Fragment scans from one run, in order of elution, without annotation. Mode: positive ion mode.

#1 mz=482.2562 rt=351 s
{197.1176, 100}
{211.1337, 80}
{482.2557, 43}
{196.1111, 20}
{198.1204, 16}
{212.1355, 12}
{467.2295, 6}
{210.1247, 5}
{211.0959, 5}
{464.2397, 3}

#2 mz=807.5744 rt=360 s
{413.2651, 100}
{414.2687, 28}
{415.2787, 27}
{120.0823, 10}
{136.0782, 9}
{433.2939, 8}
{228.1078, 6}
{285.1479, 6}
{350.2133, 6}
{297.1536, 6}
{516.2780, 5}
{129.0978, 5}
{625.2319, 5}
{212.1003, 5}

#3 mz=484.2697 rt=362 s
{211.1333, 100}
{197.1179, 98}
{484.2695, 85}
{212.1375, 18}
{198.1210, 15}
{469.2465, 6}
{196.1115, 6}
{210.1273, 4}

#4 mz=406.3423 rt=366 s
{333.3245, 100}
{406.3409, 58}
{360.3353, 50}
{362.3494, 31}
{334.3283, 13}
{331.3090, 9}
{361.3398, 9}
{361.2851, 6}
{95.0603, 6}
{343.2639, 6}
{360.2828, 5}
{371.3113, 5}
{335.1592, 5}
{363.3461, 5}

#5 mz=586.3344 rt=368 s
{252.2677, 100}
{494.2823, 20}
{253.2724, 20}
{286.0654, 17}
{207.0041, 16}
{350.2415, 14}
{495.2910, 14}
{270.2766, 12}
{184.0349, 9}
{109.0277, 6}
{140.9976, 6}
{171.0048, 5}
{98.9843, 5}
{476.2710, 5}

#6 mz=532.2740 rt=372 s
{211.1342, 100}
{197.1176, 29}
{212.1352, 12}
{210.1280, 11}
{440.2777, 8}
{484.2743, 5}
{198.1210, 3}
{161.0954, 3}
{529.3546, 3}

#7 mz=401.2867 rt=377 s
{401.2877, 100}
{296.2946, 19}
{115.0372, 11}
{157.1052, 7}
{79.0559, 5}
{212.0237, 5}
{298.7953, 4}
{237.0498, 4}
{299.1659, 4}
{229.0412, 4}
{309.2325, 4}
{72.8785, 4}
{178.0065, 4}
{307.9738, 4}

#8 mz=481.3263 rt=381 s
{481.3284, 100}
{197.1178, 7}
{320.2977, 4}
{196.1090, 4}
{360.1905, 3}
{452.2160, 3}
{394.1191, 3}
{98.0596, 3}
{232.1420, 3}
{370.1676, 3}
{266.2650, 3}
{365.2085, 3}
{139.0549, 3}
{173.1502, 3}

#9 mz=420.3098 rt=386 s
{374.3036, 100}
{420.3095, 86}
{193.0495, 75}
{161.0581, 61}
{164.0713, 56}
{375.3070, 34}
{149.0591, 31}
{165.0545, 29}
{175.0765, 27}
{147.0433, 20}
{357.2703, 18}
{131.0493, 16}
{189.0888, 16}
{376.3184, 15}

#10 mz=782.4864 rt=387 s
{197.1170, 100}
{136.0742, 11}
{198.1216, 11}
{553.9592, 10}
{469.2479, 10}
{309.2005, 9}
{120.0827, 9}
{530.2559, 9}
{107.0856, 9}
{196.1120, 8}
{337.1992, 8}
{367.1628, 8}
{471.2505, 8}
{567.8461, 8}

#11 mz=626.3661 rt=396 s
{292.2993, 100}
{623.0318, 47}
{534.3188, 37}
{286.0683, 31}
{293.3030, 19}
{310.3115, 17}
{207.0051, 17}
{390.2765, 16}
{535.3185, 13}
{624.0336, 12}
{243.0265, 8}
{109.0289, 6}
{626.3671, 5}
{541.0124, 5}

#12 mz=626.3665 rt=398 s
{292.2988, 100}
{623.0328, 41}
{286.0667, 29}
{534.3188, 28}
{293.3023, 21}
{390.2760, 15}
{624.0358, 14}
{310.3101, 12}
{207.0054, 12}
{535.3223, 10}
{243.0248, 9}
{541.0124, 7}
{109.0287, 6}
{225.0132, 4}

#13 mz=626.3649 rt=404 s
{623.0320, 100}
{624.0340, 56}
{541.0024, 12}
{622.0267, 8}
{478.9959, 8}
{542.0109, 6}
{292.3031, 5}
{369.1906, 5}
{351.1823, 5}
{477.0021, 5}
{560.0303, 4}
{534.3125, 4}
{312.3236, 3}
{416.9606, 3}

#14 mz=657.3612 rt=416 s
{207.0050, 100}
{317.0660, 29}
{281.0458, 28}
{173.0213, 27}
{98.9860, 22}
{155.0109, 17}
{225.0135, 14}
{243.0267, 14}
{171.0048, 12}
{109.0328, 11}
{299.0538, 6}
{97.0283, 6}
{357.2812, 5}
{211.1320, 5}

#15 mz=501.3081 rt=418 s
{197.1183, 100}
{211.1334, 98}
{501.3074, 29}
{198.1198, 23}
{212.1375, 21}
{196.1124, 15}
{210.1317, 6}
{499.3710, 5}
{486.4124, 3}
{197.0800, 3}
{196.2057, 3}

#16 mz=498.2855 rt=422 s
{211.1334, 100}
{197.1184, 40}
{498.2855, 31}
{212.1370, 18}
{198.1210, 7}
{210.1284, 3}
{196.1098, 3}

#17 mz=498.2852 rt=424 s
{211.1333, 100}
{197.1177, 48}
{498.2850, 36}
{212.1367, 16}
{198.1210, 7}
{210.1268, 4}
{196.1118, 3}

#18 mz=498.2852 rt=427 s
{211.1334, 100}
{197.1176, 57}
{498.2849, 24}
{212.1369, 16}
{210.1272, 9}
{198.1210, 8}
{196.1117, 6}

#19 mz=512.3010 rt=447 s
{211.1334, 100}
{197.1179, 35}
{512.3002, 21}
{212.1372, 17}
{239.1607, 5}
{210.1253, 5}
{198.1196, 5}
{196.1124, 3}

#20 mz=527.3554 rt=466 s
{527.3557, 100}
{211.1346, 14}
{367.3187, 7}
{281.1657, 6}
{203.0314, 6}
{201.1522, 6}
{202.1070, 6}
{267.8920, 6}
{127.0397, 5}
{379.9470, 5}
{447.1221, 5}
{341.3087, 5}
{524.9807, 5}
{265.2747, 5}

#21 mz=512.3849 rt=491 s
{142.0268, 100}
{374.2010, 12}
{163.1458, 12}
{342.2150, 12}
{369.3401, 11}
{109.1000, 10}
{174.0520, 9}
{217.1951, 8}
{328.1573, 7}
{273.2585, 7}
{95.0868, 7}
{143.0284, 6}
{178.0887, 6}
{344.1892, 6}

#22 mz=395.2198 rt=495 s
{174.9897, 100}
{189.0059, 91}
{176.9851, 33}
{185.0103, 33}
{199.0270, 29}
{177.0032, 28}
{149.0111, 24}
{148.9629, 24}
{170.9947, 24}
{203.0208, 23}
{191.0009, 22}
{367.1987, 22}
{195.0680, 21}
{156.9788, 20}

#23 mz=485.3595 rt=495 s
{485.3600, 100}
{187.0354, 32}
{197.1159, 10}
{467.3169, 7}
{483.3069, 5}
{188.0469, 4}
{198.1219, 4}
{177.0034, 3}
{174.9893, 3}
{205.0500, 3}
{257.2453, 2}
{109.1057, 2}
{173.0123, 2}
{468.3547, 2}

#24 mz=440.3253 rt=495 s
{440.3247, 100}
{158.0352, 30}
{150.0597, 14}
{191.0022, 13}
{201.0229, 12}
{133.0308, 11}
{211.1365, 9}
{189.0025, 9}
{104.0540, 8}
{353.1765, 8}
{392.3161, 8}
{333.1749, 7}
{174.9966, 7}
{121.0999, 6}

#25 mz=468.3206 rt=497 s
{468.3188, 100}
{319.2597, 26}
{172.0469, 12}
{197.1183, 6}
{187.0338, 5}
{173.0583, 4}
{190.0596, 3}
{227.1060, 3}
{113.9980, 3}
{466.3367, 3}
{317.2404, 2}
{423.0266, 2}
{132.9671, 2}
{211.0210, 2}

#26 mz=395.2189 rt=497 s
{174.9888, 100}
{189.0049, 71}
{170.9932, 31}
{173.0077, 31}
{176.9857, 30}
{185.0101, 28}
{191.0184, 26}
{203.0215, 24}
{116.9813, 23}
{156.9790, 23}
{190.9998, 23}
{187.0233, 22}
{145.0135, 21}
{177.0038, 20}

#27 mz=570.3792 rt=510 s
{211.1337, 100}
{197.1169, 74}
{570.3785, 30}
{196.1117, 21}
{212.1376, 15}
{198.1231, 9}
{348.0886, 6}
{305.8981, 6}
{493.1799, 6}
{210.1304, 5}
{231.0288, 5}
{439.2955, 5}
{203.1696, 5}
{251.1233, 5}

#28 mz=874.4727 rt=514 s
{211.1335, 100}
{212.1366, 13}
{210.1295, 11}
{653.8815, 7}
{171.0133, 6}
{498.2865, 6}
{359.2238, 6}
{426.7557, 6}
{177.1589, 5}
{651.3454, 5}
{622.8960, 5}
{786.0342, 5}
{587.6094, 5}
{591.7581, 5}

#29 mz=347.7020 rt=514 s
{197.1181, 100}
{211.1321, 35}
{198.1214, 22}
{196.1122, 16}
{210.1238, 7}
{212.1335, 6}
{314.1786, 3}
{216.8759, 3}

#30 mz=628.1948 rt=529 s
{355.0697, 100}
{299.0608, 62}
{223.0632, 49}
{225.0419, 36}
{359.0304, 31}
{356.0715, 23}
{285.0084, 21}
{167.0533, 16}
{281.0486, 15}
{300.0641, 15}
{373.0808, 13}
{357.0665, 13}
{429.0872, 13}
{371.0995, 11}

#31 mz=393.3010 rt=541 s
{140.0701, 100}
{149.0231, 73}
{378.3354, 29}
{128.0718, 23}
{268.2985, 20}
{318.3153, 18}
{336.3311, 7}
{150.0280, 7}
{112.0773, 6}
{110.0582, 6}
{167.0377, 5}
{350.3330, 5}
{110.0731, 4}
{334.3475, 4}

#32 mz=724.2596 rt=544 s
{683.2307, 100}
{685.2298, 49}
{684.2371, 37}
{686.2347, 13}
{667.2028, 9}
{415.1070, 3}

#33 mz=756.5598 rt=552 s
{756.5574, 100}
{184.0701, 27}
{265.1221, 4}
{396.7401, 4}
{308.2856, 4}
{176.1537, 4}
{307.8759, 4}
{183.0697, 4}
{284.8162, 4}
{668.0469, 4}
{626.4618, 4}
{224.0092, 3}
{390.2652, 3}
{695.8653, 3}

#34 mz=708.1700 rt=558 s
{708.1738, 100}
{357.0641, 20}
{356.0768, 19}
{358.0743, 17}
{184.0716, 15}
{299.2533, 10}
{301.0587, 10}
{226.0439, 9}
{287.0029, 8}
{281.0403, 7}
{302.0642, 7}
{359.0684, 7}
{211.1381, 6}
{359.0273, 6}

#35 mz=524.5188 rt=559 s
{524.5194, 100}
{393.2186, 7}
{515.6179, 6}
{238.1606, 5}
{197.1151, 5}
{171.0148, 5}
{184.8861, 5}
{506.3908, 5}
{129.0670, 5}
{265.1548, 5}
{311.2630, 4}
{208.9102, 4}
{208.0185, 4}
{266.2513, 4}

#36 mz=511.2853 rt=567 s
{142.9391, 100}
{160.9510, 24}
{300.2329, 20}
{109.1048, 18}
{111.1227, 16}
{205.2001, 15}
{181.0590, 14}
{305.8485, 14}
{194.0421, 14}
{203.0386, 13}
{251.1137, 13}
{229.0655, 12}
{181.9723, 12}
{485.3538, 12}

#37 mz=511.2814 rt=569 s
{142.9385, 100}
{387.2675, 21}
{160.9461, 18}
{184.8892, 15}
{369.3613, 11}
{229.1592, 11}
{342.2014, 11}
{95.0503, 10}
{382.1628, 10}
{414.8065, 9}
{220.0770, 9}
{302.8221, 9}
{292.7837, 9}
{109.0991, 9}

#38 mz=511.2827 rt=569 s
{142.9381, 100}
{202.1269, 7}
{160.9460, 6}
{143.0429, 4}
{211.1302, 4}
{219.1682, 4}
{329.0056, 4}
{340.2173, 4}
{233.7913, 4}
{282.2769, 4}
{168.9204, 3}
{245.0742, 3}
{202.1025, 3}
{508.2921, 3}

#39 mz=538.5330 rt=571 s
{538.5341, 100}
{282.2791, 6}
{365.1706, 4}
{499.2674, 3}
{142.0267, 2}
{300.2886, 2}
{270.2758, 2}
{299.0622, 1}
{124.1367, 1}
{209.0650, 1}
{301.2934, 1}
{262.0851, 1}
{253.0459, 1}
{193.0450, 1}

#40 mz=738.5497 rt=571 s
{738.5482, 100}
{164.9187, 22}
{184.0708, 13}
{190.8968, 9}
{333.9863, 9}
{313.2665, 8}
{219.9750, 7}
{735.5648, 7}
{167.0917, 7}
{125.0012, 6}
{424.3114, 6}
{266.2617, 6}
{241.1552, 6}
{191.0525, 6}

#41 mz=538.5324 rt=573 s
{538.5342, 100}
{282.2795, 10}
{300.2903, 3}
{284.2952, 2}
{123.1155, 2}
{522.4918, 1}
{233.9669, 1}
{139.0457, 1}
{97.1007, 1}
{223.1236, 1}
{253.0459, 1}
{245.1706, 1}
{254.0494, 1}
{110.0975, 1}

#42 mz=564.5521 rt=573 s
{564.5489, 100}
{282.2791, 8}
{310.3123, 3}
{299.3086, 2}
{259.1509, 2}
{300.2856, 2}
{301.2971, 2}
{368.3277, 2}
{252.2408, 2}
{270.2782, 1}
{176.0571, 1}
{335.1402, 1}
{311.3195, 1}
{498.3905, 1}

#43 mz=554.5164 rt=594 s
{264.2687, 100}
{265.2728, 32}
{252.2661, 25}
{282.2799, 19}
{552.5522, 12}
{253.2664, 10}
{284.8148, 7}
{171.0760, 6}
{172.0362, 5}
{552.3992, 5}
{357.0786, 5}
{123.1191, 5}
{261.0279, 4}
{392.3334, 4}

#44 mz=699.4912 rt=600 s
{699.4898, 100}
{669.4771, 82}
{427.2531, 27}
{670.4897, 25}
{471.3371, 23}
{472.3474, 13}
{457.2596, 9}
{287.1950, 9}
{395.2625, 7}
{428.2688, 6}
{373.2774, 6}
{355.0712, 6}
{554.4494, 5}
{671.4791, 5}

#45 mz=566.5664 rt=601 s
{566.5656, 100}
{497.3560, 10}
{282.2775, 6}
{133.0259, 3}
{564.5479, 3}
{134.0228, 3}
{409.2990, 3}
{283.2755, 3}
{498.3515, 3}
{221.0901, 2}
{217.1977, 2}
{165.1590, 2}
{161.1040, 2}
{368.2543, 2}

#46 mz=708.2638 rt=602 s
{667.2358, 100}
{669.2330, 38}
{668.2404, 32}
{651.2023, 15}
{670.2302, 13}
{667.7344, 10}
{685.2474, 9}
{671.2164, 7}
{687.2446, 6}
{653.2040, 6}
{668.7377, 6}
{433.1151, 5}
{708.2624, 4}
{652.2094, 4}

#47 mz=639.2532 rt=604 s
{471.3406, 100}
{578.5065, 52}
{579.5170, 32}
{104.9939, 25}
{472.3426, 23}
{411.3245, 9}
{284.8077, 7}
{80.9493, 7}
{580.5142, 6}
{305.1349, 6}
{310.3064, 6}
{473.3604, 6}
{135.0018, 6}
{175.0353, 6}

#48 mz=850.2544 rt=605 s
{355.0719, 100}
{299.0610, 42}
{223.0633, 34}
{359.0287, 28}
{285.0090, 23}
{356.0709, 22}
{429.0868, 21}
{357.0693, 20}
{360.0284, 18}
{371.1043, 16}
{373.0955, 16}
{415.0339, 14}
{281.0502, 13}
{167.0548, 12}

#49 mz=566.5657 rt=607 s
{566.5632, 100}
{264.2689, 30}
{265.2731, 20}
{282.2773, 16}
{564.5545, 12}
{253.2668, 7}
{564.3895, 7}
{310.3093, 6}
{145.1011, 5}
{309.1476, 5}
{173.0830, 5}
{147.1039, 5}
{292.2679, 5}
{252.2739, 5}

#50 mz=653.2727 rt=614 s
{485.3588, 100}
{486.3652, 23}
{133.0251, 16}
{119.0077, 12}
{617.4503, 8}
{176.0659, 8}
{592.5186, 6}
{164.9959, 6}
{149.0389, 6}
{390.7521, 6}
{133.0533, 5}
{119.9593, 5}
{208.1343, 4}
{485.3082, 4}

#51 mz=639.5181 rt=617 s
{639.5185, 100}
{215.1823, 6}
{309.2535, 5}
{293.2395, 5}
{274.0782, 5}
{547.2947, 5}
{619.4905, 4}
{311.2912, 4}

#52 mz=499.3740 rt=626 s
{133.0240, 100}
{499.3710, 77}
{411.3221, 14}
{134.0273, 8}
{412.3253, 6}
{133.1014, 5}
{496.4099, 4}
{497.3585, 4}
{177.9954, 4}
{283.1119, 4}
{210.0885, 4}
{179.0703, 4}
{162.0520, 4}
{176.0727, 4}

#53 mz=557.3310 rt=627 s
{499.3727, 100}
{133.0235, 36}
{500.3810, 29}
{284.2948, 6}
{501.3765, 4}
{411.3276, 4}
{554.5543, 3}
{134.0268, 3}

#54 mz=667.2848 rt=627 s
{499.3713, 100}
{500.3752, 34}
{133.0256, 13}
{411.3177, 4}
{380.2477, 3}
{424.2701, 3}
{599.2949, 3}
{501.3789, 3}
{622.0235, 3}

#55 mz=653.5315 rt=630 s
{653.5311, 100}
{353.2683, 7}
{339.2466, 5}
{340.2451, 2}
{193.0034, 2}
{324.2607, 2}
{224.9753, 2}
{203.0776, 2}
{223.0834, 2}
{337.2736, 2}
{354.2573, 2}
{311.1426, 2}
{338.1032, 2}
{373.1468, 2}

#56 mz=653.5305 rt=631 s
{653.5334, 100}
{384.3670, 6}
{587.5142, 6}
{124.0840, 4}
{405.7577, 4}
{586.5150, 4}
{459.2946, 4}
{596.4751, 4}
{324.2918, 4}
{339.2489, 4}
{561.3607, 4}
{245.1211, 4}
{252.2636, 4}
{341.2495, 3}

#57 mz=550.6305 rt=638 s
{550.6277, 100}
{515.5372, 3}
{419.1898, 3}
{217.0740, 3}
{548.6060, 3}
{161.0930, 3}
{268.0906, 2}
{196.8602, 2}
{434.1322, 2}
{121.9570, 2}
{373.0893, 2}
{251.0886, 2}
{177.0860, 2}

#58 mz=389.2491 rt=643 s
{389.2466, 100}
{387.2365, 36}
{387.1972, 7}
{287.1412, 7}
{156.9777, 7}
{109.9722, 6}
{215.1313, 6}
{257.0243, 6}
{162.0588, 6}
{211.8994, 6}

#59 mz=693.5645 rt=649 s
{693.5610, 100}
{353.2672, 4}
{354.2695, 1}
{364.1827, 1}
{115.0380, 1}
{363.2847, 1}
{602.5102, 1}
{360.3007, 1}
{608.7847, 1}
{331.0659, 1}

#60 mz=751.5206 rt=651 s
{693.5671, 100}
{694.5672, 32}
{695.5775, 16}
{363.2883, 9}
{245.9794, 6}
{468.9774, 6}
{355.0471, 6}
{453.2295, 6}
{189.1594, 6}
{224.0988, 5}
{354.2661, 5}
{363.3216, 5}

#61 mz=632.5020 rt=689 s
{632.5003, 100}
{617.4715, 26}
{616.4693, 15}
{151.0741, 15}
{338.1743, 11}
{205.1247, 11}
{350.1789, 10}
{165.0939, 10}
{202.1196, 9}
{368.2059, 8}
{269.1244, 7}
{299.0280, 7}
{460.2054, 7}
{252.0350, 7}

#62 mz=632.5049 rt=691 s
{632.4982, 100}
{616.4682, 18}
{202.1217, 14}
{151.0689, 9}
{366.2119, 5}
{617.4651, 5}
{338.1653, 5}
{216.1368, 5}
{323.1488, 4}
{350.1778, 4}
{191.1100, 4}
{217.1402, 3}
{205.1200, 3}
{215.1405, 3}

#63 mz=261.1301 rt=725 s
{261.1302, 100}
{204.1136, 6}
{136.0861, 6}
{162.0995, 4}
{191.0891, 4}
{179.0836, 4}
{161.0690, 4}
{245.1500, 4}
{165.1075, 4}
{161.0993, 4}
{203.0283, 4}
{175.1111, 3}
{137.0598, 3}
{178.1613, 3}

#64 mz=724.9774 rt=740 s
{701.9627, 100}
{703.9559, 39}
{683.9528, 18}
{711.9545, 12}
{702.9612, 10}
{681.9603, 10}
{713.9563, 9}
{602.0216, 8}
{685.9542, 7}
{582.0168, 7}
{724.9836, 5}
{712.9600, 4}
{637.9509, 4}
{663.9445, 3}

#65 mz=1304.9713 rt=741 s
{701.9612, 100}
{703.9636, 37}
{683.9524, 22}
{1304.9668, 22}
{702.9664, 16}
{711.9525, 14}
{685.9513, 7}
{704.9576, 6}
{713.9569, 4}
{684.9478, 3}

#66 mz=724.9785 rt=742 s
{701.9598, 100}
{703.9606, 46}
{683.9486, 29}
{711.9581, 22}
{702.9621, 17}
{681.9511, 16}
{602.0235, 10}
{685.9443, 8}
{582.0154, 8}
{704.9565, 6}
{712.9647, 5}
{713.9578, 5}
{637.9498, 5}
{682.9625, 5}

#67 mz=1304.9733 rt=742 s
{701.9595, 100}
{703.9583, 42}
{1304.9796, 21}
{683.9454, 18}
{702.9694, 15}
{711.9570, 10}
{713.9579, 7}
{685.9556, 5}

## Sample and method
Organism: Mus musculus
Mass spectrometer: impact
Extract: methanol-water (1:1)
Method: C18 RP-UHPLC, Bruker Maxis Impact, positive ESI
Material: caecum tissue
Health: healthy
Title: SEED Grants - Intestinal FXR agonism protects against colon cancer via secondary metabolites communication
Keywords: SEED Grants, Mouse, GNPS, Metabolomics
